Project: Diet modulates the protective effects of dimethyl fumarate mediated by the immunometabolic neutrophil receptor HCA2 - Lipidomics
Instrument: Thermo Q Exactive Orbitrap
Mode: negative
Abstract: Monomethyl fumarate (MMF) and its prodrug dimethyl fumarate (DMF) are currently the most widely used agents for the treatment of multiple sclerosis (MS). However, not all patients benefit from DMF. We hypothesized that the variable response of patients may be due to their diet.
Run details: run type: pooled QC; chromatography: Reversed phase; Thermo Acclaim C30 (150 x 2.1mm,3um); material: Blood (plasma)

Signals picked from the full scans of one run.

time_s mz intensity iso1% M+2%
1324 700.913 5.5e4 - -
1324 663.849 5.4e4 - -
1324 706.816 5.3e4 - -
1324 469.914 5.3e4 - -
1324 442.895 5.0e4 - -
1324 687.893 5.0e4 - -
1324 730.859 5.0e4 - -
1324 712.891 4.7e4 - -
1324 742.876 4.7e4 - -
1324 891.858 4.6e4 - -
1324 798.847 4.5e4 - -
1324 595.861 4.4e4 - -
1324 551.917 4.1e4 - -
1324 496.950 4.0e4 - -
1324 646.941 3.7e4 - -
1324 774.803 3.4e4 - -
1324 824.822 3.4e4 - -
1324 594.883 3.4e4 - -
1324 662.871 3.4e4 - -
1324 762.854 3.3e4 - -
1324 644.904 3.3e4 - -
1324 851.093 3.3e4 - -
1324 500.854 3.2e4 - -
1324 527.873 3.2e4 - -
1324 748.842 3.1e4 - -
1327 784.831 8.6e4 - -
1327 809.852 8.6e4 - -
1327 834.849 6.2e4 - -
1327 768.901 5.1e4 - -
1327 731.836 4.5e4 - -
1327 714.929 4.5e4 - -
1327 878.851 4.3e4 - -
1327 836.890 4.1e4 39 -
1327 908.782 4.1e4 - -
1327 840.794 4.0e4 - -
1327 976.768 3.7e4 - -
1327 1014.826 3.6e4 - -
1327 986.878 3.5e4 - -
1327 898.830 3.3e4 - -
1330 945.828 7.1e4 - -
1330 816.556 6.2e4 40 -
1330 826.584 4.3e4 - -
1330 851.822 3.2e4 - -
1333 844.587 3.2e4 - -
1336 783.836 3.3e4 - -
1338 850.821 1.8e5 - -
1338 986.796 1.3e5 - -
1338 864.837 1.2e5 - -
1338 1000.812 8.2e4 - -
1338 905.066 6.9e4 - -
1338 861.856 6.7e4 - -
1338 973.053 5.9e4 - -
1338 902.839 5.5e4 - -
1338 780.879 4.4e4 - -
1338 904.879 4.1e4 - -
1338 1041.041 4.1e4 - -
1338 934.825 3.9e4 - -
1338 935.800 3.7e4 - -
1338 799.824 3.4e4 - -
1338 984.843 3.3e4 - -
1338 842.791 3.1e4 - -
1340 918.809 1.5e5 20 38
1340 796.849 1.2e5 - -
1340 932.825 1.1e5 - -
1340 741.865 1.1e5 - -
1340 1054.782 8.2e4 - -
1340 877.840 7.1e4 - -
1340 1068.797 6.4e4 - -
1340 852.818 6.0e4 - -
1340 1122.769 5.9e4 - -
1340 1136.786 5.3e4 - -
1340 988.792 5.2e4 - -
1340 1013.816 5.2e4 - -
1340 970.827 4.7e4 - -
1340 848.867 4.4e4 - -
1340 1190.756 4.3e4 - -
1340 1056.779 4.2e4 - -
1340 810.864 3.9e4 - -
1340 959.848 3.8e4 - -
1340 916.856 3.7e4 - -
1340 972.866 3.5e4 42 -
1340 830.842 3.3e4 - -
1340 867.812 3.3e4 - -
1343 311.202 5.0e4 - -
1344 459.328 6.8e4 - -
1373 1389.207 3.5e4 - -
1373 872.618 3.2e4 72 -
1385 1446.273 3.3e4 - -
1390 1352.152 3.6e4 53 -
1390 1361.176 3.1e4 - -
1396 1150.800 3.4e4 - -
1405 787.848 3.4e4 - -
1406 919.082 3.3e4 - -
1414 1137.928 4.8e4 45 -
1414 1222.022 4.5e4 - -
1416 1155.931 3.1e4 - -
1418 1038.817 4.0e4 - -
1421 976.849 3.6e4 - -
1424 492.916 3.3e4 - -
1425 1164.959 5.4e4 - -
1425 1154.929 4.8e4 - -
1425 733.464 3.4e4 - -
1425 1184.964 3.1e4 - -
1427 704.429 8.9e4 - -
1427 648.366 7.2e4 42 36
1427 677.401 5.3e4 - -
1427 678.395 4.9e4 - -
1427 760.492 4.7e4 - -
1427 1193.993 4.6e4 - -
1427 666.369 4.2e4 - -
1427 1277.082 4.0e4 87 56
1427 1249.050 3.9e4 - -
1427 1182.961 3.7e4 - -
1427 1126.896 3.6e4 104 73
1427 1305.113 3.4e4 - -
1427 668.366 3.3e4 - -
1427 706.427 3.3e4 - -
1429 684.918 9.1e4 - -
1431 946.839 4.2e4 - -
1433 1204.773 5.0e4 - -
1433 998.820 4.5e4 - -
1436 964.826 3.9e4 - -
1436 1258.744 3.6e4 - -
1436 855.836 3.1e4 - -
1438 1272.760 4.4e4 - -
1438 1052.831 3.7e4 - -
1439 840.873 4.1e4 - -
1441 896.838 4.3e4 - -
1442 794.863 4.9e4 - -
1444 1112.822 3.4e4 - -
1444 828.851 3.3e4 - -
1445 560.904 3.8e4 - -
1445 1059.799 3.1e4 - -
1448 793.868 8.8e4 - -
1452 930.835 5.0e4 - -
1455 1296.804 3.1e4 - -
1456 850.904 4.9e4 - -
1456 866.836 4.3e4 - -
1456 908.861 3.8e4 - -
1459 1149.790 3.6e4 - -
1459 711.840 3.2e4 - -
1461 753.854 3.1e4 - -
1461 1166.794 3.1e4 - -
1464 826.857 5.3e4 - -
1465 875.872 4.6e4 - -
1465 971.833 3.7e4 - -
1465 704.898 3.5e4 - -
1467 997.831 5.9e4 - -
1467 739.895 5.7e4 - -
1467 923.823 3.1e4 - -
1468 671.906 5.3e4 - -
1470 969.839 4.5e4 - -
1470 894.845 4.4e4 - -
1474 837.078 7.2e4 - -
1474 799.871 5.4e4 - -
1474 833.864 4.8e4 - -
1474 867.857 4.5e4 - -
1474 760.863 3.7e4 - -
1475 935.845 3.6e4 - -
1476 1030.822 4.8e4 - -
1476 1037.827 4.0e4 - -
1478 758.869 6.5e4 - -
1478 929.844 6.0e4 - -
1478 823.869 4.7e4 - -
1478 1027.834 3.9e4 - -
1479 725.880 1.0e5 - -
1479 862.848 4.3e4 - -
1479 772.885 4.0e4 - -
1479 1139.808 3.1e4 - -
1481 918.891 3.7e4 - -
1482 1136.925 4.5e4 - -
1482 1105.814 3.4e4 - -
1485 1221.018 4.5e4 - -
1487 821.842 3.3e4 - -
1488 726.878 5.5e4 - -
1488 1217.779 3.8e4 - -
1488 1039.820 3.2e4 - -
1491 1139.808 3.4e4 - -
1492 1032.813 3.6e4 - -
1498 697.889 3.8e4 - -
1498 1098.807 3.2e4 - -
1498 1163.808 3.2e4 - -
1499 807.883 5.4e4 - -
1499 1183.963 3.7e4 - -
1501 1081.803 4.7e4 - -
1501 1011.846 4.1e4 - -
1501 1250.052 3.7e4 - -
1504 690.883 4.6e4 - -
1507 1065.817 4.4e4 - -
1508 1133.803 3.8e4 - -
1508 1202.783 3.2e4 - -
1510 1071.821 3.6e4 - -
1510 1095.821 3.2e4 - -
1514 943.859 4.5e4 - -
1515 901.852 5.1e4 - -
1515 731.884 4.8e4 - -
1521 1079.829 3.3e4 - -
1523 1003.833 4.4e4 - -
1525 1340.748 3.3e4 - -
1527 1486.752 4.1e4 - -
1528 1066.807 4.4e4 - -
1529 1201.791 3.3e4 - -
1534 1044.836 3.5e4 - -
1540 1032.813 3.5e4 - -
1546 765.876 5.7e4 - -
1546 1417.237 3.4e4 - -
1557 753.854 3.5e4 - -
1565 1306.116 3.2e4 69 -
1567 667.372 3.5e4 - -
1568 1165.957 4.6e4 - -
1570 1192.989 5.0e4 - -
1570 1082.812 4.4e4 - -
1570 1210.992 3.2e4 - -
1573 770.864 3.1e4 - -
1574 500.785 3.2e4 - -
1582 1364.791 3.3e4 - -
1583 1296.806 3.3e4 - -
1583 670.732 3.2e4 - -
1588 789.526 3.2e4 - -
1590 1472.736 3.5e4 - -
1593 1071.823 3.8e4 - -
1603 962.832 4.6e4 - -
1611 1269.771 3.6e4 - -
1627 854.614 4.6e4 32 -
1643 770.864 4.6e4 - -
1676 1408.732 3.3e4 - -
1686 634.889 5.3e4 - -
1686 702.877 4.2e4 - -
1698 697.888 3.1e4 - -
1702 1418.766 4.5e4 - -
1705 1147.816 3.5e4 - -
1738 1051.777 3.5e4 - -
1738 1149.790 3.3e4 - -
1745 1114.734 3.3e4 - -
1759 1065.813 4.5e4 - -
1768 1296.805 3.7e4 - -
1781 566.901 5.3e4 - -
1789 1046.747 3.5e4 - -
1799 521.892 3.7e4 - -
1807 672.412 3.6e4 - -
1816 734.459 4.5e4 - -
1817 929.818 3.1e4 - -
1825 1065.813 3.7e4 - -
1828 997.808 3.2e4 - -
1837 666.369 6.5e4 - -
1846 1133.797 3.2e4 - -
1852 733.463 5.7e4 - -
1853 935.845 3.6e4 - -
1878 1065.810 3.7e4 - -
1886 1041.041 3.1e4 - -
1889 929.819 3.3e4 - -
1890 674.726 5.6e4 - -
1890 469.781 4.5e4 - -
1890 565.801 3.1e4 - -
1893 817.557 3.2e4 - -
1919 793.841 5.1e4 - -
1919 997.829 3.9e4 - -
1920 833.863 3.6e4 - -
1923 929.819 3.2e4 - -
1934 760.780 3.3e4 - -
1940 789.526 3.5e4 - -
1944 700.442 5.4e4 - -
1962 997.830 4.4e4 - -
1971 1065.812 4.0e4 - -
1994 997.826 4.1e4 - -
1998 528.816 3.1e4 - -
2025 502.845 4.8e4 - -
2025 816.554 4.7e4 - -
2026 676.397 2.0e5 - -
2026 743.492 6.2e4 26 -
2027 728.510 5.6e4 - -
2027 589.880 4.8e4 - -
2028 672.446 4.8e4 - -
2035 969.839 3.4e4 - -
2041 997.827 3.8e4 - -
2048 679.397 4.2e4 - -
2048 799.555 3.8e4 - -
2058 728.474 4.7e4 - -
2058 910.772 4.2e4 - -
2059 826.584 5.0e4 - -
2060 428.070 5.3e4 - -
2067 929.819 3.3e4 - -
2068 571.850 2.1e5 18 -
2068 585.866 1.3e5 17 -
2068 514.801 9.8e4 - -
2068 500.785 9.6e4 - -
2068 725.852 5.1e4 - -
2068 569.855 4.0e4 - -
2068 692.792 3.7e4 - -
2068 516.796 3.2e4 - -
2070 694.400 4.6e4 - -
2070 842.784 3.6e4 - -
2071 742.489 1.1e5 - -
2072 704.429 1.5e5 - -
2072 1011.844 3.8e4 - -
2073 657.867 6.0e4 - -
2076 1258.744 3.1e4 - -
2087 380.922 3.4e4 - -
2088 624.805 5.6e4 - -
2092 1065.812 3.1e4 - -
2093 687.429 9.3e4 - -
2101 770.520 8.9e4 - -
2104 701.481 3.8e4 - -
2105 997.806 3.4e4 - -
2120 686.426 2.1e5 - -
2120 658.395 1.3e5 - -
2120 732.460 1.1e5 - -
2120 788.523 6.1e4 - -
2120 861.828 5.4e4 - -
2120 696.397 3.9e4 - -
2120 729.512 3.2e4 - -
2121 648.366 1.2e5 48 43
2121 700.478 8.5e4 - -
2121 705.432 7.3e4 - -
2121 798.552 6.7e4 - -
2121 771.523 4.5e4 - -
2121 774.796 4.2e4 - -
2123 690.449 4.8e4 - -
2123 756.505 3.1e4 47 -
2125 662.418 3.1e4 - -
2128 715.461 7.8e4 - -
2132 702.877 4.0e4 - -
2141 1066.809 3.3e4 - -
2141 997.807 3.2e4 - -
2148 762.490 3.6e4 - -
2149 706.427 6.2e4 - -
2149 872.617 3.5e4 - -
2156 659.398 6.5e4 20 -
2156 706.809 4.1e4 - -
2156 761.494 4.0e4 - -
2164 799.870 3.5e4 - -
2169 714.458 1.6e5 - -
2169 677.400 9.5e4 - -
2169 760.491 8.6e4 - -
2169 438.099 8.4e4 - -
2169 678.395 8.0e4 - -
2169 638.821 5.6e4 - -
2169 688.741 4.2e4 - -
2169 570.834 4.2e4 - -
2169 380.885 3.5e4 - -
2177 668.366 4.8e4 - -
2185 844.585 3.7e4 - -
2187 718.481 3.9e4 - -
2188 581.872 3.2e4 - -
2190 638.337 4.4e4 31 -
2193 722.431 3.4e4 - -
2200 503.882 4.8e4 - -
2201 352.854 1.7e5 - -
2201 366.869 1.3e5 - -
2201 557.834 1.2e5 - -
2201 420.841 1.0e5 - -
2201 643.852 8.6e4 - -
2201 434.857 8.4e4 - -
2201 847.815 6.1e4 - -
2201 915.802 5.3e4 - -
2201 983.789 4.6e4 - -
2201 1042.811 3.2e4 - -
2204 1132.797 5.4e5 31 -
2204 452.923 5.3e5 - -
2204 534.926 5.2e5 12 -
2204 942.852 4.9e5 16 -
2204 1010.840 4.8e5 20 -
2204 1078.827 4.4e5 - -
2204 1200.785 4.3e5 25 -
2204 1037.825 3.6e5 - -
2204 1214.802 3.4e5 29 -
2204 1268.773 3.4e5 - -
2204 1146.815 3.3e5 29 -
2204 1282.788 3.0e5 - -
2204 1003.831 2.9e5 - -
2204 1071.819 2.9e5 22 -
2204 962.829 2.9e5 28 -
2204 867.856 2.8e5 - -
2204 935.845 2.7e5 - -
2204 1404.746 2.6e5 27 -
2204 1336.760 2.6e5 35 13
2204 1139.806 2.6e5 - -
2204 758.867 2.6e5 - -
2204 894.842 2.3e5 - -
2204 1418.762 2.2e5 - -
2204 1030.817 2.1e5 - -
2204 826.854 2.1e5 - -
2204 799.869 2.1e5 - -
2204 1350.776 2.0e5 38 -
2204 384.935 2.0e5 - -
2204 969.838 2.0e5 - -
2204 1166.791 1.9e5 - -
2204 1472.735 1.9e5 33 -
2204 765.874 1.8e5 - -
2204 532.020 1.8e5 31 -
2204 1098.805 1.8e5 - -
2204 458.001 1.8e5 32 -
2204 383.982 1.8e5 - -
2204 1343.768 1.7e5 - -
2204 1248.792 1.6e5 - -
2204 1044.834 1.6e5 - -
2204 1377.759 1.6e5 - -
2204 752.905 1.5e5 - -
2204 1072.320 1.4e5 - -
2204 690.880 1.4e5 - -
